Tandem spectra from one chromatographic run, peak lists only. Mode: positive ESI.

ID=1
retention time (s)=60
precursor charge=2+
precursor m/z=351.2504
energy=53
   mass/charge      intensity
=============================
       351.250          10000
       100.112           3267
       342.245           1895
       210.149           1455
        55.054           1296
        62.929           1010
       342.747            803
       475.329            772
       128.954            758
       258.850            756
       474.342            754
       287.720            707
        92.055            698
        74.096            667
        83.086            653
       182.154            652
       209.165            593
       298.842            578
END

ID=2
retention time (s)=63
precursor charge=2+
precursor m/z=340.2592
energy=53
   mass/charge      intensity
=============================
       100.112          10000
       340.259           8901
       276.728           8198
       210.149           5132
       343.306           4702
       227.175           3752
       182.154           3098
       277.229           3020
       213.178           2891
       209.165           2438
       452.359           2332
       331.254           2064
        83.086           1993
       111.044           1416
        55.054           1255
       326.280           1193
        82.065           1175
       128.071           1106
END

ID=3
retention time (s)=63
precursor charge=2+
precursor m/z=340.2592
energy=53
   mass/charge      intensity
=============================
       100.112          10000
       276.728           7930
       340.259           7617
       210.149           5942
       343.306           4414
       227.175           4050
       182.154           3091
       277.229           3005
       213.178           2888
       452.359           2634
       209.165           2476
        83.086           2156
       331.254           2091
       111.044           1536
       163.644           1421
        82.065           1268
       326.280           1198
       110.060           1091
END

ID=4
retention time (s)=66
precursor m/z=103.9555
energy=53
   mass/charge      intensity
=============================
        62.929          10000
       103.956            232
END

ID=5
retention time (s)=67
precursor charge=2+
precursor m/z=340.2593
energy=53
   mass/charge      intensity
=============================
       100.112          10000
       276.728           8115
       340.259           7681
       210.149           5850
       343.307           4509
       227.175           3721
       182.154           3218
       277.229           2922
       452.359           2893
       213.178           2561
       209.165           2314
       331.254           2300
        83.086           2268
       111.044           1724
       163.644           1335
        82.065           1267
        55.054           1199
       326.280           1199
END

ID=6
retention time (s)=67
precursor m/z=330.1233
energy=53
   mass/charge      intensity
=============================
       289.097          10000
       330.123           9077
       305.826           8262
        64.927           7661
       282.810           5405
       191.879           4395
       271.087           2512
       214.895           2427
        62.929           2224
       312.113           1638
       290.100           1506
        98.984           1029
       237.911            763
       287.814            668
       306.829            539
       233.914            389
       264.798            378
        80.049            375
END

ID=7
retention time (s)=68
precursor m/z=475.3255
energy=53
   mass/charge      intensity
=============================
       475.326          10000
        92.060            304
       249.156            205
       133.086            200
        89.060            194
        52.925            163
       453.346            137
       453.845            107
       266.087            102
       406.781            101
        94.912             90
        62.929             86
        55.054             83
END

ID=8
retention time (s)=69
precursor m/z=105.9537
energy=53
   mass/charge      intensity
=============================
        64.927          10000
        88.076            535
        62.929            448
        70.065            393
       105.954            189
        62.982            182
END

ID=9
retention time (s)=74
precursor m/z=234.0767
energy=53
   mass/charge      intensity
=============================
       210.899          10000
       187.883           8247
        62.929           7827
       169.872            775
       192.888            630
       151.862            360
       211.902            340
       197.879            267
       212.897            195
       220.894            181
       121.966            181
       103.955            138
       189.881            106
END

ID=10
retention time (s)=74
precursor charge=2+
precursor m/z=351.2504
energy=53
   mass/charge      intensity
=============================
       351.250          10000
       100.112           2568
       210.148           1798
       342.246           1638
        55.054           1313
        92.061            991
       287.720            939
       128.954            923
       342.746            913
        74.097            797
        62.929            629
       209.164            596
       474.339            592
       258.851            572
       552.441            528
       453.345            507
        57.070            504
       298.843            477
END

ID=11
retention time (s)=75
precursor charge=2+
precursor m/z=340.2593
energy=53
   mass/charge      intensity
=============================
       100.112          10000
       276.728           5835
       210.149           5215
       277.229           5186
       340.259           4739
       343.307           4055
       227.175           3210
       182.154           2866
       213.178           2432
       209.165           2302
        83.086           2120
       452.359           2059
       344.309           1886
       331.755           1732
       453.360           1615
       111.044           1613
       213.680           1493
       277.731           1370
END

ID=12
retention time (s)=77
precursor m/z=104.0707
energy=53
   mass/charge      intensity
=============================
        62.929          10000
END

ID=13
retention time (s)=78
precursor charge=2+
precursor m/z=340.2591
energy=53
   mass/charge      intensity
=============================
       100.112          10000
       276.728           8818
       340.259           8716
       210.149           5547
       343.306           4377
       227.175           3843
       182.154           3206
       277.229           2888
       452.360           2683
       213.178           2515
       209.165           2333
        83.086           2329
       331.254           2045
        55.054           1605
       111.044           1498
       326.281           1144
       453.350           1138
        82.065           1124
END

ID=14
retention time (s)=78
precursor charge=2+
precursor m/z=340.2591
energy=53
   mass/charge      intensity
=============================
       100.112          10000
       276.728           7998
       340.259           7915
       210.149           5518
       343.306           4507
       227.175           3403
       182.154           3186
       277.229           2974
       213.178           2502
       209.165           2449
       452.360           2396
       331.254           1780
        83.086           1724
       111.044           1511
       163.644           1353
       326.281           1235
        55.054           1174
       128.071           1141
END

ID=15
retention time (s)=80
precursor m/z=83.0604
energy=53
   mass/charge      intensity
=============================
        83.060          10000
        56.050           1368
        61.642            676
        51.157            560
END

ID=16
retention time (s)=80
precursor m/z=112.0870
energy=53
   mass/charge      intensity
=============================
        95.060          10000
        96.064            562
        68.050            503
        70.065            349
        96.081            193
       112.087            187
        54.034            117
        83.061            102
END

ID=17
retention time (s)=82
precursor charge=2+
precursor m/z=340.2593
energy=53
   mass/charge      intensity
=============================
       100.112          10000
       340.259           6978
       276.728           6221
       210.149           5435
       343.306           4312
       182.154           3020
       227.175           2942
       277.229           2747
       213.178           2477
       452.359           2391
       209.165           1949
        83.086           1943
       331.254           1693
       111.044           1449
        55.054           1385
       128.071           1188
       453.357           1148
       326.280           1105
END

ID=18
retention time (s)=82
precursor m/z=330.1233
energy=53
   mass/charge      intensity
=============================
       289.097          10000
       330.123           9224
        64.927           8867
       305.826           8750
       282.810           5366
       191.879           4453
        62.929           2761
       214.895           2607
       271.086           1992
       312.113           1456
       290.100           1307
        98.984           1283
       237.911            909
       287.814            664
       306.828            603
       264.799            410
        80.050            369
       272.089            331
END

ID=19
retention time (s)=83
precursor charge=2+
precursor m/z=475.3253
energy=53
   mass/charge      intensity
=============================
       475.326          10000
       453.342            325
        92.057            226
       453.843            210
        89.060            208
       133.086            158
       459.281            142
       118.830            125
       249.158            125
       337.773             98
       210.149             93
       833.792             90
       444.838             88
       361.548             79
       596.695             78
       177.112             72
       307.975             70
       323.100             70
END

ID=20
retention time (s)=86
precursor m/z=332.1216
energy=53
   mass/charge      intensity
=============================
       291.095          10000
       332.122           9136
        62.929           3730
       233.915           3088
       210.899           2416
       290.100           2401
        64.927           2328
       273.085           2198
       314.111           1577
       187.883           1541
       292.098           1220
       235.913            669
        98.984            663
       244.134            653
       212.897            638
       128.953            565
       308.797            528
        92.059            519
END

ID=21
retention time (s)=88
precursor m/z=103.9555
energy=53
   mass/charge      intensity
=============================
        62.929          10000
       103.956            262
END

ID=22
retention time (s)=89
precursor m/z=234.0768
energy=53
   mass/charge      intensity
=============================
       210.899          10000
       187.883           7690
        62.929           6885
       169.872            690
       192.888            555
       151.862            353
       211.902            331
       197.878            244
       189.881            182
       121.966            167
       220.893            120
       103.956            115
END

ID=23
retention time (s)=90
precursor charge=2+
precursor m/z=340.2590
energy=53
   mass/charge      intensity
=============================
       100.112          10000
       210.149           5356
       277.229           5005
       276.728           4873
       340.259           4172
       343.307           3540
       227.175           3423
       182.154           3096
       213.178           2352
       209.165           2278
        83.086           1848
       344.310           1752
       452.359           1736
       331.756           1689
       453.362           1632
       211.152           1534
       111.044           1406
       213.680           1356
END

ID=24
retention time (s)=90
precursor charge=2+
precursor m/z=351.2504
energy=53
   mass/charge      intensity
=============================
       351.250          10000
       100.112           2389
       342.246           1614
        55.054           1309
        92.060           1237
       210.149            963
       552.445            962
       298.844            918
        74.097            893
       287.718            873
       258.850            745
        83.085            731
        62.929            654
       182.154            600
       342.748            577
       474.340            576
       209.165            486
        62.982            473
END

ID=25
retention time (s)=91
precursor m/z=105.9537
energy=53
   mass/charge      intensity
=============================
        64.927          10000
        88.076            497
        70.065            459
        62.929            417
       105.954            217
        62.982            146
END

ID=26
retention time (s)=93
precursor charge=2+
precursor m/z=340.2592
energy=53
   mass/charge      intensity
=============================
       100.112          10000
       340.259           7578
       276.728           7163
       210.149           5181
       343.306           4216
       227.175           3188
       182.154           3137
       277.229           2646
       213.178           2542
       452.360           2188
       209.165           2043
        83.086           1991
       331.253           1665
       111.044           1431
        55.054           1346
       163.644           1229
       326.279           1180
       344.309           1165
END

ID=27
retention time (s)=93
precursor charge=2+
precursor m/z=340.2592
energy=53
   mass/charge      intensity
=============================
       100.112          10000
       340.259           9185
       276.728           8042
       210.149           5684
       343.306           4668
       277.229           3691
       227.175           3479
       182.154           3142
       213.178           2766
       452.359           2468
       209.165           2344
        83.086           2271
       331.254           1758
       111.044           1528
        55.054           1436
       326.281           1244
        82.065           1237
       344.310           1187
END

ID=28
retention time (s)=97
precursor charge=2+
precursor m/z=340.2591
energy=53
   mass/charge      intensity
=============================
       100.112          10000
       276.728           7764
       340.259           6958
       210.149           5562
       343.307           4717
       227.175           3557
       182.154           3484
       277.229           3323
       213.178           2676
       209.165           2485
       452.359           2407
        83.086           2056
       331.254           1995
        82.065           1344
       111.044           1289
       453.355           1199
       128.071           1185
        55.054           1141
END

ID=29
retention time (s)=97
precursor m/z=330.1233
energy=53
   mass/charge      intensity
=============================
       289.097          10000
       305.826           9419
       330.123           9346
        64.927           8018
       282.810           5488
       191.879           4524
        62.929           2771
       214.895           2605
       271.087           2145
       290.100           1531
       312.113           1464
        98.984           1053
       237.911            787
       287.814            684
       306.828            562
        80.049            438
       133.966            416
       264.798            364
END

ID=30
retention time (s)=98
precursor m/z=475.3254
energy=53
   mass/charge      intensity
=============================
       475.325          10000
       453.343            193
        89.060            191
       133.086            166
        52.925            163
       453.844            152
       459.285            137
       100.112            115
       337.775            107
       463.527             92
       283.887             89
       210.150             89
       128.954             86
       311.108             80
        52.923             77
        65.919             61
END

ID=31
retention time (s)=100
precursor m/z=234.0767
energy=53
   mass/charge      intensity
=============================
       210.899          10000
       187.883           8350
        62.929           7593
       169.872            737
       192.888            594
       151.861            355
       211.902            332
       197.879            282
       121.966            161
       220.894            138
       103.955            130
END

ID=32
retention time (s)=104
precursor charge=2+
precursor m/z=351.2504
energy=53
   mass/charge      intensity
=============================
       351.250          10000
       100.112           3091
       342.246           1758
       210.149           1444
        55.054           1175
       258.850           1105
       474.342           1077
       298.843           1066
       182.154           1058
        83.086           1003
        92.056            995
       287.719            929
       128.953            856
       342.746            818
       552.448            763
        74.096            742
       475.333            703
       110.060            589
END

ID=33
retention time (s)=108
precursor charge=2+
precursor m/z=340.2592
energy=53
   mass/charge      intensity
=============================
       100.112          10000
       340.259           9619
       276.728           9355
       210.149           5757
       343.306           5054
       227.175           3618
       182.154           3289
       277.229           3171
       452.359           2927
       213.178           2795
       209.165           2466
       331.254           2444
        83.086           2079
       111.044           1580
        82.065           1261
       128.070           1198
       326.280           1198
       110.060           1107
END

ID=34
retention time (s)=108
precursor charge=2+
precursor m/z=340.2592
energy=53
   mass/charge      intensity
=============================
       100.112          10000
       340.259           8218
       276.728           7505
       210.149           5371
       343.306           4414
       182.154           3391
       227.175           3311
       277.229           2932
       213.178           2798
       209.165           2380
       452.359           2349
        83.086           2008
       331.254           1978
       111.044           1737
       326.281           1170
       128.071           1142
        82.065           1110
       453.355           1099
END

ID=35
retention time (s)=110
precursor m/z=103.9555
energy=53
   mass/charge      intensity
=============================
        62.929          10000
       103.956            219
END

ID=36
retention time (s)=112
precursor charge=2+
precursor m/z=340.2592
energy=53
   mass/charge      intensity
=============================
       100.112          10000
       276.728           7041
       340.259           6826
       210.149           5718
       343.306           4624
       227.175           3545
       182.154           3347
       277.229           2632
       213.178           2573
       452.359           2452
       209.165           2295
        83.086           1962
       331.254           1858
        55.054           1351
       111.044           1310
        82.065           1172
       326.280           1066
       331.756           1066
END

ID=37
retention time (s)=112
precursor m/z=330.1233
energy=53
   mass/charge      intensity
=============================
       289.097          10000
       305.826           8682
       330.123           8652
        64.927           8550
       282.810           5786
       191.879           4634
        62.929           2991
       214.895           2581
       271.086           2250
       290.100           1432
       312.113           1418
        98.984           1257
       237.911            802
       287.814            738
       306.828            698
       173.868            468
        80.049            457
       133.966            432
END

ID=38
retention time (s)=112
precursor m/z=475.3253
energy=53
   mass/charge      intensity
=============================
       475.325          10000
        92.057            308
       453.344            292
        89.060            256
       133.086            172
       100.112            157
        52.925            115
       453.846            102
       413.712             97
       337.771             88
       209.800             83
END

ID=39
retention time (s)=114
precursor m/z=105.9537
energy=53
   mass/charge      intensity
=============================
        64.927          10000
        88.076            614
        70.065            410
        62.929            371
       105.954            265
        62.982            225
END

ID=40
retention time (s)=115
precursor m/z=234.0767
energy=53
   mass/charge      intensity
=============================
       210.899          10000
       187.883           8838
        62.929           7456
       169.872            746
       192.888            616
       151.861            349
       211.902            332
       197.878            302
       212.897            220
       121.966            156
       103.955            147
       220.895            145
       188.887            102
END

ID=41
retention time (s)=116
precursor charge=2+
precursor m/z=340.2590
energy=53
   mass/charge      intensity
=============================
       100.112          10000
       210.149           5288
       276.728           4980
       277.229           4822
       340.259           4094
       343.306           4094
       182.154           3135
       227.175           2908
       209.165           2322
       213.178           2041
        83.086           2020
       452.359           1874
       344.309           1748
       331.755           1697
       111.044           1569
       453.360           1462
       213.679           1448
       211.152           1409
END

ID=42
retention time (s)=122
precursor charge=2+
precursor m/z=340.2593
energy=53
   mass/charge      intensity
=============================
       100.112          10000
       340.259           9619
       276.728           8262
       210.149           5220
       343.306           4612
       227.175           3374
       182.154           3176
       277.229           3010
       213.178           2566
       452.360           2546
       209.165           2485
        83.086           2172
       331.254           1866
       111.044           1454
        55.054           1331
       128.071           1234
       163.644           1180
       453.352           1170
END

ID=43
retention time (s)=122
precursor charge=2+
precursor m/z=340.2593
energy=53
   mass/charge      intensity
=============================
       100.112          10000
       276.728           8218
       340.259           7710
       210.149           6050
       343.307           4590
       227.175           3630
       213.178           3101
       182.154           3025
       277.229           2881
       452.359           2524
       209.165           2441
       331.254           2145
        83.086           1840
       111.044           1357
       163.644           1246
       326.280           1183
       453.355           1137
        82.065           1096
END

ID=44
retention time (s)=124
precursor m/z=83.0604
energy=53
   mass/charge      intensity
=============================
        83.060          10000
        68.073            833
        63.099            806
        52.215            761
        54.034            730
        59.734            704
END

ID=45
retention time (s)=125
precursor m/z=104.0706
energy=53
   mass/charge      intensity
=============================
        62.929          10000
END

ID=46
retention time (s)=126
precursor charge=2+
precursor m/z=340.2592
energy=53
   mass/charge      intensity
=============================
       100.112          10000
       276.728           8228
       340.259           7939
       210.149           5586
       343.307           4321
       277.229           3298
       182.154           3101
       227.175           3022
       452.359           2859
       213.178           2397
       209.165           2284
       331.254           2125
        83.086           2098
       111.044           1522
        55.054           1378
       128.071           1248
       331.755           1115
       453.354           1104
END

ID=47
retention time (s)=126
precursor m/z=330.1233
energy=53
   mass/charge      intensity
=============================
       289.097          10000
       330.123           8857
       305.826           7944
        64.927           7715
       282.810           5151
       191.879           4280
       214.895           2428
        62.929           2196
       271.086           2036
       312.113           1361
       290.100           1338
        98.984           1100
       287.815            675
       237.911            657
       306.829            596
        80.049            453
       264.799            417
       173.868            352
END

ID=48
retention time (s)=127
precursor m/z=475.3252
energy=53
   mass/charge      intensity
=============================
       475.325          10000
        89.060            259
       100.112            219
        92.061            190
        52.925            157
        92.055            156
       133.086            136
       444.339            131
       453.346            126
       337.774            122
       459.278            105
       128.953             98
        62.929             83
        83.086             83
       139.871             82
       189.879             74
       358.958             71
        55.054             70
END

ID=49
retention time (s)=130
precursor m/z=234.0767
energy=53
   mass/charge      intensity
=============================
       210.899          10000
       187.883           8296
        62.929           7847
       169.872            710
       192.888            597
       151.861            388
       211.902            315
       197.879            287
       121.966            199
       220.894            148
       189.881            131
       103.955            130
        64.927            107
END

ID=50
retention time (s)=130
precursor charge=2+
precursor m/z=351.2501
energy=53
   mass/charge      intensity
=============================
       351.250          10000
       100.112           2495
       342.245           2222
       210.149           1960
       342.748           1410
        92.056           1295
       287.720           1246
        55.054           1196
       258.850           1088
       298.843           1027
       474.343            992
       209.165            908
        62.929            858
       475.331            839
       128.954            784
       256.851            710
        83.085            690
       365.294            667
END

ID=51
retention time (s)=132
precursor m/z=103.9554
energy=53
   mass/charge      intensity
=============================
        62.929          10000
       103.956            184
        60.081            104
END

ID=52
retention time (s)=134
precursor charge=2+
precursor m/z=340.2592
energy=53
   mass/charge      intensity
=============================
       100.112          10000
       277.229           5449
       210.149           5176
       276.727           5039
       340.259           5034
       343.306           3918
       182.154           3052
       227.175           2964
       209.165           2252
        83.086           2191
       452.359           2068
       213.178           1890
       344.310           1869
       453.361           1575
       211.152           1486
       213.679           1476
       111.044           1462
       331.755           1393
END

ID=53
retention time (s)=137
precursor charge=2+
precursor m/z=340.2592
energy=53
   mass/charge      intensity
=============================
       340.259          10000
       100.112           9497
       276.728           8906
       210.149           5625
       343.307           4272
       227.175           4011
       182.154           3247
       277.229           3225
       452.359           2771
       213.178           2317
       209.165           2075
       331.254           1974
        83.086           1892
        55.054           1414
       163.644           1354
       111.044           1292
       110.060           1230
        82.065           1117
END

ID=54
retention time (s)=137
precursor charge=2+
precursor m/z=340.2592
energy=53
   mass/charge      intensity
=============================
       100.112          10000
       340.259           9814
       276.728           8438
       210.149           5449
       343.307           4138
       227.175           3459
       277.229           3081
       182.154           2920
       452.359           2837
       213.178           2646
       209.165           2366
        83.086           2118
        55.054           2108
       331.254           2002
       163.644           1294
       111.044           1085
       344.310           1084
       128.071           1083
END

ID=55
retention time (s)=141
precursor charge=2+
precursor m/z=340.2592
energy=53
   mass/charge      intensity
=============================
       100.112          10000
       276.728           7778
       340.259           7500
       210.149           5122
       343.306           4724
       227.175           3484
       182.154           3372
       277.229           2910
       213.178           2595
       452.360           2334
       209.165           2137
        83.086           1887
       331.254           1809
       111.044           1346
       453.355           1243
       344.310           1163
       326.280           1132
        82.065           1085
END

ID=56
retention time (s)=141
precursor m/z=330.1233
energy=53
   mass/charge      intensity
=============================
       289.097          10000
       330.123           9639
       305.826           9268
        64.927           8481
       282.810           5942
       191.879           4761
       214.895           2937
        62.929           2328
       271.086           2046
       312.113           1404
        98.984           1217
       290.100           1167
       237.911           1001
       287.814            776
       306.828            718
       264.798            495
       173.868            444
        80.050            370
END

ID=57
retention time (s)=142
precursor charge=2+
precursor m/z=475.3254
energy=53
   mass/charge      intensity
=============================
       475.325          10000
       453.341            372
        89.060            293
       337.775            176
       210.149            174
       100.112            147
       459.279            136
       453.845            134
       249.156            134
       133.086            117
       328.559            105
       811.480             99
       548.949             97
       226.192             92
       203.025             90
       837.700             90
       131.764             87
       429.942             85
END

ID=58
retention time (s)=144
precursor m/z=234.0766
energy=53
   mass/charge      intensity
=============================
       210.899          10000
       187.883           8560
        62.929           7847
       169.872            721
       192.887            561
       151.861            360
       211.902            352
       197.879            272
       121.966            196
       103.955            156
       220.894            152
       188.886            110
END

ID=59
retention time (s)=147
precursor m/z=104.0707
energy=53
   mass/charge      intensity
=============================
        62.929          10000
       104.071            115
END

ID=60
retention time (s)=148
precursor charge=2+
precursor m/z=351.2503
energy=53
   mass/charge      intensity
=============================
       351.250          10000
       100.112           3262
       342.245           1960
       210.149           1527
       258.850           1389
       128.954           1061
        55.054           1053
       287.718           1005
       475.327            987
        92.056            943
        92.062            869
       298.843            861
        83.086            821
       474.341            802
        89.060            735
       209.165            709
       365.290            676
        74.096            676
END

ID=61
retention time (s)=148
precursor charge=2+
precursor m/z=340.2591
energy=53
   mass/charge      intensity
=============================
       100.112          10000
       276.728           5493
       210.149           4604
       340.259           4551
       277.229           4250
       343.306           3735
       182.154           2734
       227.175           2617
        83.086           2224
       209.165           2106
       452.359           2006
       213.178           1952
       344.310           1624
       453.360           1447
       111.044           1417
       211.152           1326
       331.254           1300
       101.115           1256
END

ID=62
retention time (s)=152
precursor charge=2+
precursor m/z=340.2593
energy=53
   mass/charge      intensity
=============================
       100.112          10000
       340.259           8770
       276.728           8589
       210.149           5884
       343.306           4897
       277.229           3740
       227.175           3643
       182.154           3350
       213.178           3159
       452.359           2881
       209.165           2415
       331.254           2268
        83.086           2070
       111.044           1628
       128.071           1245
       326.280           1209
        82.065           1174
       110.060           1120
END

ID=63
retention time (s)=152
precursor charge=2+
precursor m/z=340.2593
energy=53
   mass/charge      intensity
=============================
       100.112          10000
       340.259           8872
       276.728           8042
       210.149           5547
       343.306           4253
       227.175           3792
       277.229           2927
       182.154           2883
       213.178           2693
       452.360           2546
       331.254           2029
       209.165           2014
        83.086           1851
       111.044           1327
       163.644           1284
        82.065           1144
       128.071           1112
       344.309           1046
END

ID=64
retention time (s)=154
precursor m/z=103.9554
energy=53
   mass/charge      intensity
=============================
        62.929          10000
       103.956            253
END

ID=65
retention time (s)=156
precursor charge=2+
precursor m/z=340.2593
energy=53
   mass/charge      intensity
=============================
       100.112          10000
       340.259           7334
       276.728           6719
       210.149           5542
       343.306           4292
       227.175           3171
       182.154           3076
       277.229           2578
       213.178           2451
       452.359           2338
       209.165           2329
        83.086           1777
       331.254           1743
       111.044           1504
        55.054           1493
       344.310           1289
        82.065           1151
       128.071           1138
END

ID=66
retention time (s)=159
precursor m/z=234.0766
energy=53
   mass/charge      intensity
=============================
       210.899          10000
       187.883           7798
        62.929           6802
       169.872            780
       192.888            616
       211.902            358
       151.861            336
       197.878            237
       121.966            163
       220.894            161
       103.955            143
       188.886            112
END

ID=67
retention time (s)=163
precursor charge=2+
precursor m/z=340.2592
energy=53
   mass/charge      intensity
=============================
       100.112          10000
       276.728           5391
       210.149           4756
       277.229           4600
       340.259           4358
       343.306           3574
       227.175           2942
       182.154           2896
       209.165           2139
       213.178           2137
       452.360           2087
        83.086           1965
       344.310           1628
       453.361           1489
       111.044           1437
       211.152           1407
       213.680           1284
       331.756           1277
END

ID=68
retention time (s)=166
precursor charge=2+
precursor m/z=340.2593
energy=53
   mass/charge      intensity
=============================
       340.259          10000
       100.112           9922
       276.728           8101
       210.149           5684
       343.307           4358
       227.175           3557
       182.154           3118
       277.229           2688
       213.178           2686
       452.359           2502
       209.165           2345
        83.086           2048
       331.254           1923
        55.054           1492
       111.044           1399
       163.644           1350
        82.065           1182
       128.071           1077
END

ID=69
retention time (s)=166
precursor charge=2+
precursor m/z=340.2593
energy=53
   mass/charge      intensity
=============================
       100.112          10000
       340.259           8096
       276.728           8013
       210.149           5923
       343.307           4358
       227.175           3247
       277.229           3105
       182.154           2893
       452.359           2590
       213.178           2439
       209.165           2097
        83.086           1863
       331.254           1859
        55.054           1427
       111.044           1337
       326.280           1115
        82.065           1089
       128.071           1062
END

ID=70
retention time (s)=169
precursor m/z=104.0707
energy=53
   mass/charge      intensity
=============================
        62.929          10000
END

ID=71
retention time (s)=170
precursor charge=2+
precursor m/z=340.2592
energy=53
   mass/charge      intensity
=============================
       100.112          10000
       276.728           7217
       340.259           6875
       210.149           5771
       343.306           4700
       227.175           3513
       182.154           3462
       277.229           3003
       213.178           2825
       452.359           2496
       209.165           2266
        83.086           2166
       331.254           1881
       111.044           1494
        82.065           1191
       128.071           1179
       344.309           1084
       163.644           1052
END

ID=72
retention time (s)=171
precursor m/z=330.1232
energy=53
   mass/charge      intensity
=============================
       289.097          10000
       305.826           9180
       330.123           8755
        64.927           8452
       282.810           5850
       191.879           4482
       214.895           2725
        62.929           2358
       271.086           2117
       290.100           1429
       312.113           1337
        98.984           1245
       237.911            914
       287.814            894
       306.828            678
        80.049            410
       264.797            382
       173.868            334
END

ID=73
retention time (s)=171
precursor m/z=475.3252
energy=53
   mass/charge      intensity
=============================
       475.326          10000
       453.343            327
       133.086            207
       100.112            206
        89.060            195
       337.775            178
       459.281            159
       209.165            134
       210.149            113
       453.844            112
        52.925            106
       182.154            103
        84.081             99
        56.072             97
        91.054             88
END

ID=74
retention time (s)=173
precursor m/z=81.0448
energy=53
   mass/charge      intensity
=============================
        54.034          10000
        81.045           7783
        53.998            795
        79.054            450
        67.091            373
END

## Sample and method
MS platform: Thermo Q Exactive Orbitrap
This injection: run type: pooled QC; method: MS/MS positive mode; material: Cultured cells; chromatography: HILIC; SeQuant ZIC-pHILIC (150 x 4.2 mm, 5 um)
Data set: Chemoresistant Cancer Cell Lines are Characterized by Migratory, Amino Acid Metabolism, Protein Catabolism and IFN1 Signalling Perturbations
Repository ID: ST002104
